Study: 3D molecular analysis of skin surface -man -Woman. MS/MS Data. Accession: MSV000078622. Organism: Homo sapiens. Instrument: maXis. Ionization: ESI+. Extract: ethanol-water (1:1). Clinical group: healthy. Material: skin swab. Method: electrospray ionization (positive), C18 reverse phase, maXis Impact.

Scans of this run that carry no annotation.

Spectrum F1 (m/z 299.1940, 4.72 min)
127.0726 105
145.1036 245
154.8039 199
155.0491 181
165.0455 234
175.0802 362
179.0044 251
179.1452 234
181.0498 193
181.0873 321
186.0022 257
190.1726 286
208.0992 210
216.8887 216
217.0499 234
221.0941 321
226.2101 193
235.0955 228
235.2267 292
239.1252 310
240.2327 999
240.9968 245
241.1049 216
241.2463 380
244.0806 321
246.7774 204
254.2327 210
254.2581 286
257.0359 269
257.2434 146
258.2362 111
263.1951 175
264.2616 216
275.2632 245
279.2329 175
297.2322 240

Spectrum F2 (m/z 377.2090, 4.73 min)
123.0445 697
142.0205 526
156.9955 591
157.1053 710
173.1371 486
183.1068 683
188.1198 565
189.0993 999
196.1439 210
209.0764 539
211.0840 578
219.1366 762
228.8848 723
233.0981 591
237.2179 539
239.1559 171
264.7439 315
277.0789 565
297.1019 526
302.1208 605
311.1638 539
319.1836 591
324.6789 434
325.1488 197
328.0440 631
331.3648 184
331.8613 565
332.4017 263
341.2255 381
343.2283 526
356.1036 526
361.0591 302
361.3654 434
375.1730 985
375.2247 762
375.2632 394

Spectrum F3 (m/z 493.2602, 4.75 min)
96.0903 285
128.8938 331
133.0869 360
147.0662 353
199.0502 360
203.1422 271
209.1597 255
213.0865 428
226.1231 300
232.1175 406
233.0948 285
267.1258 383
268.0829 391
291.1868 240
304.0920 233
309.0714 398
309.1728 360
327.0821 300
327.9248 323
331.2088 285
343.0584 316
368.2068 391
413.2657 323
421.1270 240
437.1426 271
438.9669 233
440.5152 271
455.3448 316
472.2345 323
475.2796 233
475.3187 240
477.3210 233
486.7937 331
490.2874 308
490.8681 300
491.3082 999

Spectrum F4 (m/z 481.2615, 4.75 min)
188.1033 791
201.1080 624
207.1384 500
211.2110 555
214.9351 569
215.1336 819
243.1486 722
257.9491 597
267.0867 583
274.0888 541
276.1684 569
279.1529 541
287.1934 666
288.1993 597
294.1112 500
355.0938 819
375.2206 597
376.1965 611
391.2237 500
402.3468 833
405.1820 569
433.1739 513
434.3841 624
439.7804 555
443.1380 999
445.3401 569
457.2663 916
461.3308 555
463.2435 527
467.2657 541
478.1169 513
479.0878 569
479.2592 639
479.3187 680
479.3492 555
481.2654 805

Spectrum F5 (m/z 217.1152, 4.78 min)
125.0859 580
173.1158 999
198.0490 725
200.1353 725
215.0517 644

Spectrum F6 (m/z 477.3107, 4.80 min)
94.9776 874
123.0796 624
145.0314 624
161.0607 765
181.0494 703
187.1109 562
196.1044 593
202.1165 874
216.1532 578
235.1652 609
255.0992 671
265.1451 858
276.1185 718
278.1328 952
285.2907 671
293.1287 687
293.1798 749
313.9391 874
321.1701 578
351.0772 593
361.2777 796
374.4110 765
379.2825 781
386.1267 624
396.0719 609
421.1919 624
424.2401 593
425.1137 593
441.3505 718
452.1479 906
456.1982 812
457.3892 609
459.2806 624
467.2608 640
475.2127 703
475.2733 999

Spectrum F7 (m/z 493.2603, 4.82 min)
113.0613 297
125.1060 345
133.0846 351
135.1172 309
148.0477 273
163.1105 285
165.1297 285
188.1037 309
195.1026 363
215.0576 303
225.1127 291
239.1588 280
253.1421 363
267.1614 291
281.1281 315
286.1049 297
288.9598 333
307.1560 280
317.2095 315
323.1313 321
327.0963 327
328.1986 321
329.1692 273
343.1800 280
349.1969 280
376.6906 285
409.2621 285
410.0757 381
448.2509 327
463.1919 309
483.7204 273
490.2464 428
490.3109 285
491.2265 583
491.2634 392
491.2941 999

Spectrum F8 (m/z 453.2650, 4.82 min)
114.1048 727
123.0466 708
167.0893 999
174.9747 581
177.1188 745
184.1313 618
209.1164 817
213.1590 672
225.0858 890
229.1255 854
239.0203 672
246.1585 690
246.8928 908
249.1525 727
265.1453 799
269.0449 654
277.0786 799
305.1756 672
321.1061 926
337.1897 944
361.2365 563
362.9405 654
369.1577 690
380.1476 944
382.8141 708
408.1315 890
413.2734 727
413.8762 690
414.0988 599
414.2898 708
415.3062 581
436.2234 581
441.8903 962
450.2376 654
451.0319 599
451.3208 599

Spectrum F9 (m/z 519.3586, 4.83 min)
105.0673 440
123.1217 479
134.0989 456
137.0616 328
152.0430 312
205.0926 296
235.1166 384
244.1453 360
249.0237 472
254.1499 304
267.1679 344
275.1011 424
299.3216 328
309.1517 432
387.0700 360
388.1749 304
398.1939 440
400.0984 320
419.2422 392
426.1898 312
455.1790 296
456.2496 344
459.2343 288
471.2964 304
477.1382 304
480.4913 312
498.5298 456
512.2375 288
513.7520 304
516.2178 320
516.2993 384
517.2612 631
517.3193 999

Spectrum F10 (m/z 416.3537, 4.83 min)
118.0863 809
131.0833 698
143.1039 539
149.0567 761
173.0766 539
181.0525 793
185.1183 888
205.0869 539
213.0719 682
214.1102 460
227.1296 491
237.1043 586
239.0910 539
241.1201 444
259.1650 507
262.1176 476
263.1561 634
281.1414 491
284.7399 618
288.1721 603
289.1358 903
312.0030 761
313.1465 507
338.2320 999
356.1257 603
371.2450 586
372.1543 618
375.0084 761
379.2364 555
380.2291 682
385.0875 809
397.3565 650
399.2531 761
401.1500 539
413.2555 999
414.2905 682

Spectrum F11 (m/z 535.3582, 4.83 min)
104.1068 405
163.0674 531
164.0090 378
167.1125 504
179.0681 369
184.0726 900
185.0804 558
191.1093 378
192.1038 405
193.1202 414
199.1232 504
227.9131 378
234.1564 486
261.0522 495
267.1679 369
277.1879 504
281.0213 441
299.1219 423
303.1764 369
307.2651 387
308.2077 405
319.1389 378
323.1620 414
326.1540 540
345.2032 378
360.0535 432
375.0161 387
377.1928 450
419.2381 513
455.3446 441
501.2891 423
519.3327 630
528.3289 432
532.2242 396
533.2771 531
533.3145 999

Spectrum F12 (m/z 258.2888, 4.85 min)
90.0908 708
174.9905 250
177.1346 936
205.2465 229
219.1304 624
219.2011 708
224.0479 208
235.0677 812
239.0418 999
243.7290 978
253.0692 208
256.2322 853

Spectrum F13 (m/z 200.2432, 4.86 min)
100.9898 200
107.0841 727
111.0851 854
126.0046 291
137.0975 854
140.9835 745
154.9573 563
155.1084 709
173.1185 999
180.0788 454
182.1061 636
182.9569 854
183.0904 745
189.2020 91

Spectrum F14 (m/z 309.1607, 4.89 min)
102.0479 484
107.0508 516
109.1036 484
118.0758 699
119.0531 408
138.0617 484
141.0783 473
147.0449 462
151.1560 537
161.0598 451
162.0677 623
165.0607 473
171.0692 999
177.0950 505
178.0848 419
179.0760 451
189.0872 473
202.0969 408
207.1183 441
216.1166 569
227.0577 602
228.1416 484
229.0831 505
235.0699 881
236.0783 430
238.0645 441
245.0950 441
249.1274 548
250.1273 462
255.1186 462
265.2166 462
267.0900 473
269.1201 569
277.1383 623
281.2115 451
307.1421 462

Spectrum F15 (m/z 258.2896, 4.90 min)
97.1055 903
117.0530 500
133.0869 846
145.1251 922
180.0896 365
183.1712 846
201.1814 519
212.0564 730
237.0706 384
238.2303 922
256.1973 653
256.2617 999

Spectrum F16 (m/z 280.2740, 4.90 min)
120.0954 696
125.0237 535
131.0150 482
148.1179 892
161.1316 446
167.0997 749
168.0915 678
175.0274 553
198.1976 714
223.1255 643
233.1252 981
237.1963 535
250.2533 589
262.1499 999
265.1518 464
278.1861 732

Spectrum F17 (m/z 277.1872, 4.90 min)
123.0069 999
133.0984 961
135.0548 660
155.8430 848
158.9614 848
161.1316 942
193.9730 584
214.8564 603
219.0186 867
228.8455 490
257.9523 848
261.1809 772
261.2195 791
262.2208 905
262.2595 772
275.0748 772
275.1112 942
275.2069 772

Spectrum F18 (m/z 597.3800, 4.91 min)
123.0820 812
124.0797 914
132.0055 999
135.0039 609
146.0904 948
151.0777 745
185.9940 643
197.0925 609
197.1316 711
226.0722 660
254.1373 694
263.1013 762
279.8183 914
280.9446 745
284.0956 660
293.1631 626
323.0706 711
353.1838 880
353.2624 812
365.1620 931
382.1215 914
391.4441 931
393.2219 864
407.2477 931
409.1454 626
413.2050 677
418.1388 779
421.2128 694
509.2513 728
583.2616 796
583.3240 677
594.3893 880
594.9749 745
595.1254 711
595.2750 711
595.3431 812

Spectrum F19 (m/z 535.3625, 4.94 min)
109.0723 472
140.0987 856
184.0745 999
194.1170 472
215.1276 483
227.1026 505
250.1523 516
263.1592 450
267.9524 439
272.1055 439
277.1907 439
279.1594 560
279.9846 461
280.0712 571
300.0864 626
309.3476 505
321.0810 472
323.1812 505
333.2000 516
342.3103 549
361.1077 450
385.2514 439
394.2361 571
443.2047 450
444.7437 439
447.2233 483
481.1675 461
498.3430 439
506.6898 461
514.8304 658
517.3667 461
519.3376 582
532.7614 823
533.3081 757
533.4052 658
533.5333 494

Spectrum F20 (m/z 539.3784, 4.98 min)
107.0883 431
125.0993 385
151.1193 467
159.1045 422
174.9011 385
184.0720 367
193.1258 477
228.1476 358
245.1511 495
253.1485 358
261.1005 431
294.1419 477
297.0433 385
307.1815 412
313.1748 358
321.1419 440
342.7489 495
351.2603 458
371.2566 376
371.7975 394
384.1899 367
387.0976 358
393.1785 385
397.2098 394
479.2708 458
498.4790 431
501.0039 614
503.3459 440
507.5103 385
510.0035 522
518.0282 440
523.3607 431
525.2551 486
536.3289 605
537.2950 477
537.3523 999

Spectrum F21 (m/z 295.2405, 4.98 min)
107.0924 382
119.0835 264
135.0016 367
137.0114 433
137.1326 309
142.1248 301
149.0227 287
160.1319 691
177.1599 316
177.1798 448
177.2010 88
179.0203 309
181.1246 397
190.1944 279
197.1456 301
209.8798 220
214.2151 375
214.9147 110
217.1494 316
237.0829 301
239.2327 242
248.2048 176
250.0392 301
250.1305 287
261.2324 360
275.1871 242
275.2135 279
277.2178 213
278.1829 250
279.2320 272
293.1631 272
293.2439 999

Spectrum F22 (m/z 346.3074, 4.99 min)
113.1100 193
115.0378 306
123.1217 524
134.9946 201
153.0927 346
155.1060 346
163.0293 330
172.1067 322
173.8342 137
184.9992 475
192.0383 395
192.9792 250
193.0484 362
226.8928 242
226.9918 306
227.1978 999
228.2107 234
229.2129 483
241.2408 483
243.9001 201
249.1400 193
270.2770 137
291.1698 403
306.7108 322
311.2408 387
325.7481 427
329.2054 306
344.2870 354

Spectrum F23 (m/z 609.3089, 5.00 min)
157.0977 574
175.1380 459
177.0606 425
189.1282 563
211.0925 425
214.1627 413
219.0333 425
223.0750 459
229.2825 574
271.1283 551
281.9930 563
317.1777 459
341.0856 620
350.1907 505
352.9643 505
366.2047 494
386.0099 609
395.1540 482
398.1981 540
407.2155 551
408.0352 482
421.1924 505
424.1341 436
424.2079 551
437.2383 712
559.3544 563
562.6835 494
573.3741 505
579.3319 505
589.3090 551
591.3668 999
606.3484 436
606.3878 597
606.8929 666
607.3548 873
607.7905 459

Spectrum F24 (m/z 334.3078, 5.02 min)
101.9914 389
117.0658 341
119.0834 412
121.1073 373
124.9324 452
137.0929 230
155.1082 341
157.0975 262
191.0735 349
194.0089 262
202.0912 246
223.0914 198
229.0622 452
240.9532 341
244.9913 389
250.1272 206
250.2563 262
269.1134 293
270.2081 333
279.2325 301
280.2641 404
290.2433 309
296.0943 277
298.2754 476
299.2802 286
300.2726 230
313.9993 246
315.0510 468
316.2866 999
317.2809 309
319.1862 270
326.1611 428

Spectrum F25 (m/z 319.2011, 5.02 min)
98.9853 999
140.0351 645
152.1509 624
155.1096 833
167.1301 916
191.0405 770
211.0461 853
243.1112 916
246.9647 291
261.1390 729
275.1605 520
277.1779 895
277.3038 541
281.2648 604
299.2774 895
301.2285 895
305.2137 791
307.1394 770
316.2885 312
317.1704 645
317.3051 853

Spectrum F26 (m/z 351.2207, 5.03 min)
94.0760 458
149.0979 470
167.0378 458
174.0939 458
181.7974 235
185.1182 482
191.1395 435
195.0247 153
211.1328 470
211.9809 482
221.1234 258
244.9142 458
245.8806 505
247.9445 70
261.2130 646
272.7789 223
274.0689 411
279.1627 564
291.0949 352
294.1042 153
309.1306 388
318.1813 341
329.0680 399
333.2127 822
333.2436 540
335.2191 482
340.6518 529
347.0851 399
348.1712 482
348.9923 517
349.1559 564
349.1848 999
349.2563 411
349.2973 223

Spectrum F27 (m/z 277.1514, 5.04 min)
76.8852 999
121.1007 711
125.0637 469
125.9063 727
134.0621 530
137.1349 696
149.0542 545
155.1035 605
183.1012 500
194.0561 636
207.0323 848
221.1856 575
238.9987 454
241.9861 91
257.2399 560
261.1133 605

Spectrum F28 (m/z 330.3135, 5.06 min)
96.0942 149
125.0993 230
135.0825 432
151.9155 144
154.0915 192
155.1035 197
161.0306 226
161.1316 173
168.9751 230
172.1198 163
207.1355 192
225.1635 226
228.2318 283
240.9966 139
245.0701 178
251.1923 163
252.7687 240
253.0852 269
263.8863 173
264.2722 86
269.1135 130
273.2197 144
279.2327 149
287.0315 173
291.2072 149
292.1282 58
294.1282 183
294.2795 999
294.9172 120
295.2249 125
295.2825 192
303.1176 154
312.2844 144
314.2710 154
320.8352 110
325.1198 216

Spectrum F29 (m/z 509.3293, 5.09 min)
110.0369 283
119.0944 320
143.1042 343
167.0637 350
174.0284 403
198.1136 298
202.9750 276
203.1423 358
225.1546 328
228.1266 246
249.1558 328
259.1395 261
276.1222 298
323.1601 298
336.1821 306
357.1595 373
357.9008 261
362.8346 350
381.0797 395
383.2428 268
417.1629 276
417.2076 306
435.2723 313
451.0279 350
457.2622 261
464.6797 268
467.7262 440
471.2060 313
471.2708 276
486.7280 246
489.2074 320
493.3246 716
506.2693 485
507.2718 365
507.2829 999
507.3373 373

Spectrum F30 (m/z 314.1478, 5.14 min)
79.0820 505
109.1016 517
114.9782 552
125.0928 588
133.0641 552
151.0754 635
174.2124 423
189.1148 681
194.1146 564
197.1989 494
200.1244 447
201.1844 458
209.0534 552
209.0880 588
215.0404 635
217.1790 423
222.1311 552
245.0641 494
246.0714 458
250.0898 599
254.2483 999
255.1093 482
255.2420 552
256.2581 517
268.1548 576
277.2151 458
282.1671 564
287.0689 552
294.2786 611
295.1807 576
298.2760 717
299.2773 517
302.6884 599
304.1825 423
312.1649 787

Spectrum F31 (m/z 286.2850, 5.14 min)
142.9803 492
145.0653 356
190.8676 479
193.9981 588
196.1829 711
196.9195 260
203.9801 369
215.0112 178
227.2020 164
228.9331 574
231.1758 561
240.2313 424
243.1302 397
247.1277 452
248.2459 602
254.1408 643
259.8578 191
265.1910 342
266.2518 492
267.1813 520
267.2659 410
268.2617 999
268.2845 793
269.2640 520
284.1530 643
284.2301 725

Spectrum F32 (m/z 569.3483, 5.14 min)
112.9916 539
115.1447 935
123.0446 919
142.8590 586
151.0730 856
163.1133 777
177.1190 840
215.1221 650
216.0747 602
221.0172 935
225.1070 713
227.1320 919
265.1327 697
269.0681 586
283.2747 761
291.1939 586
293.2195 856
324.2918 586
353.2291 539
369.0478 999
389.0935 999
425.1475 618
451.3073 745
477.2649 713
507.3046 650
510.3167 555
514.1407 618
529.0710 634
533.3320 650
544.4425 634
549.3445 602
551.2852 666
552.6599 618
566.4101 602
567.2821 777
567.3458 808

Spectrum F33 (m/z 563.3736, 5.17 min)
93.1308 433
123.0534 371
162.0298 422
198.1361 422
207.1385 608
221.1273 587
245.1171 505
289.1970 381
291.1497 361
322.2094 412
325.1661 463
333.1641 484
336.1421 350
337.1609 412
347.1920 371
351.2084 773
363.2064 371
377.2320 474
379.2174 433
381.1149 495
386.2057 443
401.4575 587
416.1800 422
423.2209 361
467.1542 587
467.2316 433
494.6013 566
494.9687 371
498.5215 422
523.4327 422
526.2992 422
543.3053 402
543.3702 371
561.2780 628
561.2833 361
561.3445 999

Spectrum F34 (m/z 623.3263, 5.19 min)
125.0949 532
149.0738 584
179.1322 506
185.0833 584
195.1000 688
209.0723 519
211.0868 584
217.0880 753
227.9223 610
274.1845 649
277.2129 519
291.1292 636
295.1566 778
297.2116 584
305.1168 545
310.1781 584
352.2832 558
359.2047 532
361.2254 688
366.1592 597
425.8862 688
435.3181 571
456.1438 623
471.2838 610
479.3228 558
488.3188 688
491.1947 532
510.2940 506
521.3238 558
593.3259 623
603.3588 545
619.3504 610
619.7859 753
620.3254 597
621.3161 740
621.4087 999

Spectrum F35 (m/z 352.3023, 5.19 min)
89.9417 350
109.0288 422
162.0298 350
163.1082 278
164.0754 525
165.0506 381
167.1486 474
175.0354 525
186.1189 525
205.9944 659
241.1883 443
243.1394 381
272.1748 402
277.1384 196
279.0966 443
292.1964 340
307.1467 474
309.1380 278
314.3312 165
324.2845 175
326.1723 618
335.1904 463
336.1858 463
349.1942 268
350.1313 258
350.1611 999
350.1935 443
350.2058 309
350.2144 443
350.3175 453

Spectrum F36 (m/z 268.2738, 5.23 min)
110.0932 537
117.1111 999
123.1151 701
153.0951 298
169.0864 477
174.9906 731
177.0103 596
193.9425 701
207.0983 492
212.0854 313
229.2291 820
234.1077 656
235.1045 522
235.2174 671
238.2526 880
239.7840 149
252.2532 522
255.2267 462
266.1476 581

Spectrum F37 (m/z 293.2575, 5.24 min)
122.9385 518
160.1331 999
165.0659 518
195.0971 455
207.0124 594
224.0033 480
234.1047 569
236.1400 442
253.1801 544
256.7231 392
257.2176 455
262.0565 531
273.2191 455
275.1903 190
277.1747 493
291.1935 442

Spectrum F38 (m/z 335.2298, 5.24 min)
107.0904 331
114.0326 431
156.9829 154
161.0963 223
176.1535 246
191.1039 300
209.0704 192
216.1330 338
217.1993 346
244.0431 231
245.1418 300
255.2125 300
261.1809 192
273.1177 307
273.2263 184
274.0328 231
274.2338 377
277.1913 307
290.2503 461
292.2541 338
295.1975 261
298.6816 500
301.1010 438
321.3059 423
333.1808 630
333.2034 999
333.2560 361

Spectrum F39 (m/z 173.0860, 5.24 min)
111.0873 345
123.9069 291
127.0680 763
141.0946 999
146.1169 654
158.1145 926

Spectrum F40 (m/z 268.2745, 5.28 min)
113.9645 708
125.0948 400
152.0454 545
153.0925 854
153.8247 854
169.1251 599
179.1027 854
210.1392 835
215.8492 708
219.9884 854
221.1500 690
223.2205 999
233.1889 690
235.1287 618
237.1777 345
245.0699 581
249.1399 963
255.1439 763
257.9169 527
259.1521 999
261.9725 999
265.2165 763
